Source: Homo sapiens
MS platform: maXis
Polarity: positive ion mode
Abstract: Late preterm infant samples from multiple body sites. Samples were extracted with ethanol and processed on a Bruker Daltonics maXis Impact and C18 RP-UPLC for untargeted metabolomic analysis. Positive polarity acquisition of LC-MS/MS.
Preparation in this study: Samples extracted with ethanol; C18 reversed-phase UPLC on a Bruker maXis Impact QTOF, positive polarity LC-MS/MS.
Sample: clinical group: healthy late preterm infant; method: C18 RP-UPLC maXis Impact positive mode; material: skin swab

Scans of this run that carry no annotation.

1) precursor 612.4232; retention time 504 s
"m/z","RA"
"269.1396","4"
"315.0998","5"
"317.1790","4"
"337.1122","2"
"389.1783","2"
"545.2570","2"
"609.3226","4"
"609.4035","3"
"609.9138","2"
"610.4097","2"
"612.4239","100"

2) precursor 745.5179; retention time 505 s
"m/z","RA"
"309.2815","1"
"310.2841","1"
"337.1084","1"
"742.4956","1"
"743.4443","1"
"745.5213","100"

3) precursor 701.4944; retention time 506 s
"m/z","RA"
"309.2876","1"
"310.2851","1"
"337.1131","1"
"365.1406","3"
"698.4745","1"
"699.4735","1"
"699.5172","1"
"701.4919","100"

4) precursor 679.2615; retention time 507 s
"m/z","RA"
"243.1039","1"
"309.2837","12"
"310.2850","2"
"337.1094","46"
"338.1104","10"
"339.1133","1"
"365.1418","100"
"366.1469","22"
"367.1503","3"
"676.4478","1"
"676.4973","2"
"677.3807","1"
"677.4314","2"
"677.4749","2"

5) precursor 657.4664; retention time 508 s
"m/z","RA"
"310.2884","2"
"339.1129","2"
"655.4462","1"
"655.4806","2"
"657.4661","100"

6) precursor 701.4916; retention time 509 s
"m/z","RA"
"117.0930","3"
"337.1073","5"
"365.1460","9"
"699.4263","3"
"699.4800","7"
"701.4942","100"

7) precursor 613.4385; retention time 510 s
"m/z","RA"
"317.1799","3"
"610.4048","1"
"611.3439","2"
"611.4149","18"
"611.5014","1"
"611.9189","13"
"613.4379","100"

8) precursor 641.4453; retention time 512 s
"m/z","RA"
"325.2044","11"
"326.2061","3"
"337.1112","13"
"638.4305","2"
"639.4352","5"
"641.4449","100"

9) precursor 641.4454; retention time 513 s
"m/z","RA"
"117.0962","1"
"325.2047","10"
"337.1117","10"
"638.9122","2"
"639.4016","2"
"639.4583","2"
"641.4434","100"

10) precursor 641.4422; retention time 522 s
"m/z","RA"
"115.0795","3"
"175.1374","5"
"177.1144","4"
"305.1609","4"
"325.2042","21"
"337.1112","21"
"639.3803","3"
"639.4115","4"
"639.9162","3"
"641.4432","100"

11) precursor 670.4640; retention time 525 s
"m/z","RA"
"117.0933","1"
"233.1758","1"
"325.2050","2"
"337.1046","2"
"365.1398","3"
"389.2591","1"
"447.2972","2"
"667.4130","3"
"667.4610","2"
"667.5206","3"
"668.4146","3"
"668.4810","1"
"668.5317","4"
"670.4641","100"

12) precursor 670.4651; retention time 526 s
"m/z","RA"
"117.0924","2"
"175.1364","1"
"325.2042","1"
"331.2231","1"
"365.1429","1"
"389.2575","2"
"667.4146","2"
"667.5229","4"
"668.4239","2"
"668.5078","1"
"670.4645","100"

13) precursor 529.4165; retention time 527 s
"m/z","RA"
"527.3709","4"
"529.4160","100"

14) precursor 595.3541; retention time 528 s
"m/z","RA"
"465.2164","3"
"537.2722","4"
"539.2758","8"
"540.2903","4"
"592.4427","3"
"593.3420","16"
"593.4056","7"
"595.3531","100"

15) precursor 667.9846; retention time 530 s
"m/z","RA"
"115.0773","51"
"157.1272","39"
"175.1333","43"
"325.2022","51"
"326.1916","41"
"365.1450","44"
"389.2466","45"
"407.2111","47"
"505.3474","78"
"664.4609","59"
"665.4961","100"

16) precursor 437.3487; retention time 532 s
"m/z","RA"
"121.1072","1"
"123.1179","1"
"149.1372","1"
"173.1326","1"
"199.1540","1"
"203.1492","1"
"213.1295","1"
"215.1480","1"
"401.3303","1"
"419.3373","2"
"420.3448","2"
"437.3474","100"

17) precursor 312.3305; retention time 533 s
"m/z","RA"
"105.0347","27"
"116.9738","11"
"118.9677","5"
"135.0830","9"
"139.9912","6"
"141.9864","5"
"149.0624","100"
"175.1507","7"
"218.8686","5"
"310.3203","4"
"312.3295","50"

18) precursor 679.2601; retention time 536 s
"m/z","RA"
"87.0443","2"
"117.0936","2"
"157.1230","1"
"175.1365","3"
"233.1811","1"
"337.1089","46"
"338.1107","7"
"339.1172","1"
"365.1413","100"
"366.1453","21"
"367.1454","3"
"677.4700","3"

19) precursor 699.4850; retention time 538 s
"m/z","RA"
"117.0928","2"
"157.1195","1"
"175.1354","2"
"337.1127","1"
"338.1116","1"
"389.2632","1"
"401.2340","1"
"447.2967","1"
"505.3367","1"
"564.3877","1"
"679.4727","1"
"696.4766","1"
"696.9890","1"
"697.4363","1"
"697.4753","1"
"699.4848","100"

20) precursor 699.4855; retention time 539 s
"m/z","RA"
"115.0751","1"
"117.0934","2"
"175.1351","2"
"186.1275","1"
"233.1740","1"
"267.1626","1"
"313.2160","1"
"337.1102","1"
"384.3306","1"
"389.2562","2"
"401.2302","1"
"447.2996","1"
"459.3301","1"
"505.3422","1"
"563.3741","1"
"621.4362","1"
"679.4542","1"
"680.4725","1"
"696.4453","1"
"697.4678","1"
"697.5597","1"
"699.4853","100"

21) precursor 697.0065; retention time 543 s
"m/z","RA"
"115.0747","5"
"117.0947","6"
"131.0889","5"
"337.1111","4"
"355.2970","5"
"367.3122","4"
"384.2576","3"
"384.3329","100"
"385.3301","6"
"401.3559","43"
"402.3580","4"
"505.3374","5"
"621.4316","4"
"665.6052","30"
"666.6005","5"
"693.4630","6"
"695.4645","4"

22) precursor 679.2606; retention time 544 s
"m/z","RA"
"87.0467","3"
"108.0871","3"
"115.0772","4"
"117.0939","3"
"137.1100","1"
"157.1237","3"
"175.1375","4"
"233.1796","2"
"321.0699","1"
"337.1098","44"
"338.1118","12"
"339.1172","2"
"364.3616","2"
"365.1403","100"
"366.1457","23"
"367.1455","4"
"381.3912","6"
"382.3963","2"
"645.6354","9"
"646.6369","3"
"677.4496","5"

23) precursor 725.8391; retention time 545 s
"m/z","RA"
"117.0938","7"
"409.2769","5"
"447.2993","5"
"467.8167","5"
"496.8310","5"
"505.3396","7"
"525.3878","4"
"679.4713","8"
"723.3993","16"
"723.4689","6"
"723.5365","7"
"723.6089","65"
"725.8371","100"

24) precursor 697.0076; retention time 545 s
"m/z","RA"
"115.0790","7"
"131.0876","9"
"157.1206","9"
"337.1079","11"
"355.3022","14"
"384.3320","100"
"385.3372","18"
"389.2594","9"
"401.3621","38"
"505.3343","8"
"665.6014","28"
"695.4609","16"

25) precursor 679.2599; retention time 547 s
"m/z","RA"
"87.0456","2"
"100.1116","1"
"108.0879","3"
"117.0938","3"
"137.1057","1"
"157.1233","2"
"166.1270","1"
"175.1336","2"
"337.1106","51"
"338.1146","10"
"364.3600","6"
"365.1412","100"
"366.1442","26"
"367.1428","2"
"381.3881","18"
"382.3592","1"
"382.3935","3"
"645.6387","20"
"646.6450","6"
"663.6400","2"
"677.4471","6"

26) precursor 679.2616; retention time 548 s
"m/z","RA"
"100.1127","1"
"117.0916","1"
"133.0861","2"
"175.1340","1"
"243.0965","2"
"337.1089","57"
"338.1110","9"
"364.3642","2"
"365.1409","100"
"366.1441","27"
"367.1454","4"
"381.3901","11"
"382.3944","2"
"645.6407","14"
"646.6392","4"
"663.6595","1"
"676.4568","1"
"676.9550","2"
"677.4091","2"
"677.4732","2"

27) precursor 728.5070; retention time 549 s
"m/z","RA"
"115.0776","1"
"117.0919","2"
"157.1054","1"
"157.1228","1"
"175.1321","1"
"233.1770","1"
"337.1138","1"
"389.2583","2"
"447.3038","2"
"505.3296","1"
"506.3553","1"
"563.3846","2"
"621.4269","2"
"622.4252","1"
"679.4675","1"
"724.9719","3"
"725.5031","19"
"725.8379","27"
"726.1728","18"
"726.5091","9"
"726.8441","3"
"728.5059","100"

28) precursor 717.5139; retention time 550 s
"m/z","RA"
"99.0810","18"
"115.0777","20"
"117.0918","59"
"157.1044","26"
"175.1352","57"
"186.1257","42"
"233.1803","41"
"313.2023","30"
"331.2126","24"
"380.2482","18"
"389.2559","79"
"409.2685","27"
"438.2944","28"
"447.2993","100"
"467.3164","20"
"496.3338","26"
"505.3420","56"
"525.3592","21"
"563.3829","59"
"621.4269","45"
"622.4285","18"
"679.4705","31"

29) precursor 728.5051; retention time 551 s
"m/z","RA"
"117.0940","2"
"175.1353","1"
"186.1276","1"
"215.1435","1"
"233.1782","1"
"313.1938","1"
"331.2125","1"
"389.2552","2"
"447.3013","2"
"505.3394","1"
"563.3815","2"
"564.3940","1"
"621.4251","1"
"724.9777","2"
"725.4355","1"
"725.5057","13"
"725.8392","17"
"725.9757","1"
"726.1699","10"
"726.5093","6"
"726.8473","2"
"728.5059","100"

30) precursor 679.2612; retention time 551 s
"m/z","RA"
"337.1095","49"
"338.1135","12"
"339.1170","1"
"364.3614","2"
"365.1403","100"
"365.3671","1"
"366.1437","24"
"367.1486","4"
"381.3891","7"
"382.3961","3"
"645.6357","8"
"646.6411","4"
"661.6251","1"
"663.6425","1"
"676.4676","1"
"677.4187","2"
"677.4624","3"

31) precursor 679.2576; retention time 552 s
"m/z","RA"
"100.1123","1"
"243.1017","2"
"337.1095","53"
"338.1139","9"
"339.1186","2"
"365.0757","2"
"365.1403","100"
"366.1438","25"
"367.1460","2"
"381.3874","10"
"645.6329","6"
"646.6429","2"
"677.4147","3"
"677.4725","4"

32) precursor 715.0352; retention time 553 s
"m/z","RA"
"108.0852","21"
"115.0768","39"
"117.0917","65"
"157.1045","18"
"175.1363","44"
"186.1277","28"
"233.1793","29"
"313.2019","24"
"331.2124","32"
"371.2409","17"
"389.2566","65"
"390.2547","18"
"438.2959","19"
"445.2904","20"
"447.2980","100"
"496.3365","22"
"505.3392","71"
"563.3841","55"
"564.3854","19"
"621.4224","36"
"622.4326","18"
"679.4639","43"

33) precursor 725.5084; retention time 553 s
"m/z","RA"
"117.0922","21"
"157.1064","7"
"175.1374","8"
"186.1243","10"
"313.2013","7"
"337.1101","30"
"338.1146","7"
"380.7497","5"
"389.2536","16"
"438.2961","5"
"447.2985","10"
"505.3372","15"
"563.3876","14"
"564.3866","5"
"621.4291","9"
"667.3471","5"
"679.4769","10"
"680.4689","5"
"723.4001","30"
"723.5029","6"
"723.6227","5"
"725.5023","100"

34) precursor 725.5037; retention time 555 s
"m/z","RA"
"115.0749","6"
"117.0925","14"
"157.1263","10"
"175.1364","6"
"186.1252","8"
"233.1741","6"
"337.1110","16"
"380.2516","7"
"380.7516","5"
"389.2626","5"
"409.2712","7"
"438.2935","6"
"447.2952","9"
"496.3354","7"
"505.3386","12"
"563.3798","10"
"621.4238","9"
"622.4344","7"
"679.4647","7"
"723.4088","18"
"723.6154","5"
"725.5048","100"

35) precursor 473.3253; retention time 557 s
"m/z","RA"
"249.0721","25"
"251.0504","5"
"305.1343","43"
"306.1362","6"
"307.1158","13"
"361.1978","100"
"362.1991","18"
"363.1787","11"
"417.2578","18"
"418.2561","6"
"471.3486","4"
"473.3242","10"

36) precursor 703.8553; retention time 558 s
"m/z","RA"
"59.0515","8"
"87.0456","12"
"99.0821","9"
"108.0866","20"
"115.0768","14"
"117.0925","48"
"118.0940","6"
"157.1246","12"
"175.1344","16"
"233.1778","8"
"239.0973","6"
"365.1396","100"
"366.1423","34"
"384.3244","22"
"385.3351","9"
"401.3605","10"
"402.3680","8"
"417.2518","6"
"423.2043","6"
"651.3353","6"
"665.6154","7"
"701.5341","12"

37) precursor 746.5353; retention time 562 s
"m/z","RA"
"99.0818","23"
"117.0923","100"
"157.1070","24"
"157.1221","30"
"175.1353","50"
"186.1278","25"
"233.1775","35"
"255.1601","23"
"313.2023","33"
"331.2105","30"
"389.2541","79"
"447.2990","86"
"448.3027","30"
"505.3402","82"
"563.3842","88"
"564.3828","25"
"621.4233","49"
"679.4716","45"
"680.4742","26"
"737.5110","53"
"738.5115","22"
"744.8561","23"

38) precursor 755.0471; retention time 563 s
"m/z","RA"
"115.0759","23"
"117.0928","64"
"157.1062","55"
"175.1370","46"
"186.1275","42"
"215.1449","22"
"233.1784","38"
"313.1942","28"
"371.2460","23"
"389.2533","100"
"447.2956","78"
"505.3409","83"
"506.3421","26"
"563.3856","55"
"564.3795","25"
"621.4254","48"
"679.4669","30"
"680.4697","34"
"737.4918","28"
"751.4423","22"
"751.5184","23"
"753.4852","25"

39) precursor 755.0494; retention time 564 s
"m/z","RA"
"115.0787","48"
"117.0931","100"
"157.1032","30"
"157.1232","30"
"175.1358","56"
"186.1292","53"
"215.1504","48"
"233.1720","44"
"313.1964","27"
"331.2137","41"
"337.1095","35"
"371.2447","31"
"389.2549","57"
"447.2962","79"
"448.3030","38"
"505.3421","86"
"506.3486","27"
"563.3804","63"
"621.4232","61"
"679.4747","73"
"737.5034","41"
"751.5187","33"

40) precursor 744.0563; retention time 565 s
"m/z","RA"
"115.0775","36"
"117.0932","82"
"157.1059","44"
"175.1354","76"
"186.1267","33"
"233.1750","27"
"313.2021","35"
"331.2129","36"
"371.2442","24"
"389.2549","92"
"390.2573","23"
"447.2980","85"
"448.2998","26"
"503.3255","24"
"505.3400","97"
"506.3428","34"
"563.3815","100"
"564.3885","22"
"619.4142","25"
"621.4263","60"
"679.4677","58"
"737.5140","43"

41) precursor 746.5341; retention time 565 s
"m/z","RA"
"99.0820","25"
"115.0762","46"
"117.0934","66"
"157.1076","31"
"175.1357","55"
"186.1270","44"
"233.1783","35"
"313.1993","30"
"331.2134","34"
"371.2456","21"
"387.2372","20"
"389.2557","63"
"445.2822","22"
"447.2964","100"
"448.3019","28"
"505.3395","87"
"563.3846","69"
"564.3859","23"
"621.4224","56"
"679.4619","51"
"737.5087","33"
"744.8485","34"

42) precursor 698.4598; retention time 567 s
"m/z","RA"
"417.2502","6"
"675.9548","9"
"698.4552","100"

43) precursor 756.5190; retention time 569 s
"m/z","RA"
"117.0929","7"
"157.1060","7"
"175.1366","8"
"233.1793","3"
"337.1067","3"
"387.2421","4"
"445.2442","6"
"447.3037","8"
"448.3066","4"
"505.3541","5"
"563.3890","3"
"621.4279","6"
"754.5406","3"
"756.5173","100"

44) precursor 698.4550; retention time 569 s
"m/z","RA"
"87.0468","5"
"117.0941","12"
"337.1065","8"
"675.4574","10"
"675.9565","5"
"698.4570","100"

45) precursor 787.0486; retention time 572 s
"m/z","RA"
"108.0880","1"
"117.0915","2"
"157.1241","1"
"175.1355","2"
"186.1251","1"
"233.1848","1"
"337.1079","2"
"389.2501","1"
"445.2375","1"
"447.2988","2"
"505.3390","2"
"563.3813","3"
"621.4224","2"
"679.4746","2"
"680.4607","1"
"737.5086","1"
"785.5304","3"
"787.0489","100"

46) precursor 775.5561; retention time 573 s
"m/z","RA"
"99.0810","22"
"115.0756","23"
"117.0926","60"
"157.1234","28"
"175.1353","43"
"186.1252","25"
"233.1797","29"
"313.2007","25"
"331.2135","33"
"389.2535","72"
"447.2973","100"
"448.3015","32"
"503.3252","19"
"505.3408","66"
"506.3346","17"
"563.3806","62"
"564.3835","19"
"621.4229","45"
"622.4269","16"
"679.4644","63"
"680.4695","24"
"737.5059","50"

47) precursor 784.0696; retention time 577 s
"m/z","RA"
"99.0805","34"
"115.0767","35"
"117.0931","84"
"157.1048","49"
"157.1250","32"
"175.1352","58"
"186.1286","47"
"233.1789","40"
"337.1074","39"
"389.2582","53"
"447.2943","100"
"448.2949","30"
"505.3375","76"
"506.3479","30"
"563.3849","75"
"621.4281","76"
"679.4678","60"
"680.4565","36"
"725.4986","42"
"725.8373","68"
"726.1674","81"
"737.4994","46"

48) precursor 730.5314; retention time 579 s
"m/z","RA"
"99.0821","5"
"108.0855","13"
"115.0752","6"
"117.0928","15"
"118.0972","5"
"157.1035","5"
"166.1293","8"
"175.1334","9"
"186.1275","5"
"195.1531","7"
"233.1775","7"
"291.2216","5"
"447.2958","7"
"505.3395","7"
"563.3860","6"
"679.4578","9"
"704.9729","6"
"726.8463","6"
"727.4797","100"
"727.9809","74"
"728.4789","51"
"728.9766","14"

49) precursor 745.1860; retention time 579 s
"m/z","RA"
"117.0916","5"
"175.1335","5"
"351.2277","4"
"365.1417","4"
"438.2980","5"
"438.7990","4"
"447.3055","4"
"496.3377","8"
"505.3332","3"
"679.4614","5"
"737.5099","7"
"742.5038","6"
"743.0085","3"
"745.1855","100"

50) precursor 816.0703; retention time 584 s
"m/z","RA"
"99.0840","1"
"117.0937","1"
"157.1230","1"
"175.1368","1"
"186.1278","2"
"233.1739","1"
"331.2170","2"
"337.1064","2"
"338.1139","2"
"365.1434","1"
"389.2541","2"
"390.2541","1"
"447.3002","2"
"467.3132","1"
"505.3364","2"
"563.3829","2"
"621.4266","3"
"738.5078","1"
"814.5588","7"
"816.0704","100"

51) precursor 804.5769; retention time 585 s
"m/z","RA"
"115.0759","26"
"117.0927","84"
"157.1058","41"
"175.1352","52"
"186.1269","46"
"233.1764","52"
"331.2141","27"
"389.2554","73"
"447.2956","100"
"448.2980","23"
"505.3387","64"
"506.3419","22"
"563.3812","69"
"621.4260","73"
"622.4266","31"
"679.4702","56"
"737.5106","53"
"738.5137","24"
"744.8463","28"
"745.1851","43"
"745.5190","64"
"795.5503","35"

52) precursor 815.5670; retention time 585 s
"m/z","RA"
"117.0933","2"
"157.1020","2"
"175.1359","1"
"186.1293","1"
"215.1460","1"
"273.1829","1"
"291.2147","1"
"331.2156","1"
"337.1125","1"
"365.1454","1"
"371.2375","1"
"389.2540","2"
"447.2998","2"
"505.3372","2"
"563.3682","2"
"621.4187","1"
"622.4280","1"
"679.4663","1"
"737.5020","2"
"738.5095","1"
"815.5680","100"

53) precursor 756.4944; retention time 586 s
"m/z","RA"
"359.2090","3"
"417.2519","4"
"445.2447","4"
"533.3406","3"
"733.5030","5"
"734.0071","3"
"756.4995","100"

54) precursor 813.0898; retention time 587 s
"m/z","RA"
"99.0823","28"
"115.0778","46"
"117.0933","69"
"157.1065","49"
"173.1180","21"
"175.1347","33"
"186.1252","43"
"215.1443","22"
"329.1960","24"
"337.1110","87"
"389.2515","28"
"390.2569","25"
"447.2964","100"
"505.3458","62"
"506.3543","23"
"563.3831","55"
"564.3780","21"
"621.4201","75"
"622.4276","48"
"679.4620","41"
"737.5049","53"
"795.5685","34"

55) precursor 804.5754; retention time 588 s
"m/z","RA"
"99.0806","30"
"115.0760","39"
"117.0920","80"
"157.1059","52"
"157.1237","31"
"175.1354","58"
"186.1267","45"
"233.1778","37"
"313.2027","28"
"331.2142","35"
"389.2547","84"
"447.2973","100"
"503.3187","25"
"505.3401","84"
"563.3829","74"
"621.4268","74"
"622.4297","27"
"679.4656","60"
"680.4686","34"
"737.5089","57"
"745.1804","38"
"795.5507","35"

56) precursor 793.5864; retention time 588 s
"m/z","RA"
"59.0523","8"
"79.0661","9"
"87.0461","28"
"99.0816","23"
"101.0957","7"
"108.0870","100"
"115.0771","40"
"117.0925","87"
"118.0942","7"
"137.1075","45"
"157.1252","29"
"166.1292","15"
"173.1200","7"
"175.1348","91"
"195.1510","11"
"233.1772","47"
"251.1918","6"
"291.2198","10"
"309.2280","15"
"367.2705","13"
"425.3158","8"
"745.1750","8"

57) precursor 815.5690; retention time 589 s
"m/z","RA"
"115.0779","1"
"117.0915","2"
"157.1199","1"
"175.1350","1"
"186.1312","1"
"215.1474","1"
"233.1797","1"
"331.2172","1"
"337.1070","1"
"389.2580","1"
"438.2994","1"
"447.3033","2"
"505.3438","2"
"506.3441","1"
"563.3860","1"
"564.3934","1"
"621.4211","2"
"679.4719","1"
"737.5048","1"
"795.5560","1"
"796.5573","1"
"815.5671","100"

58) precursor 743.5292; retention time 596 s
"m/z","RA"
"155.0794","95"
"157.1064","76"
"175.1343","73"
"186.1241","65"
"203.0952","61"
"232.1137","53"
"244.1682","65"
"262.2588","83"
"331.2140","53"
"337.1063","58"
"380.2506","55"
"409.2693","73"
"438.2860","91"
"447.2936","63"
"496.3329","100"
"505.3349","59"
"525.3550","87"
"525.8588","84"
"583.3823","54"
"621.4271","53"
"679.4651","57"
"737.5067","80"

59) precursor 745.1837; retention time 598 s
"m/z","RA"
"99.0813","2"
"117.0920","3"
"262.2550","2"
"380.2523","2"
"409.2702","3"
"409.7679","2"
"438.2894","5"
"447.2999","3"
"466.8044","1"
"467.3119","4"
"467.8139","2"
"496.3350","3"
"496.8428","2"
"497.3431","2"
"505.3382","2"
"525.8607","2"
"563.3757","2"
"621.4272","2"
"679.4726","2"
"737.5073","2"
"743.5562","2"
"745.1831","100"

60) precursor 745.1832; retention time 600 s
"m/z","RA"
"115.0753","2"
"117.0912","5"
"118.0939","2"
"175.1324","2"
"186.1315","2"
"337.1103","2"
"380.2544","3"
"389.2496","4"
"409.2763","3"
"429.2901","2"
"438.2965","5"
"438.7922","2"
"447.2947","2"
"467.3108","3"
"496.3323","2"
"496.8311","2"
"505.3336","2"
"555.8806","2"
"679.4595","2"
"737.5068","3"
"738.5099","2"
"745.1837","100"
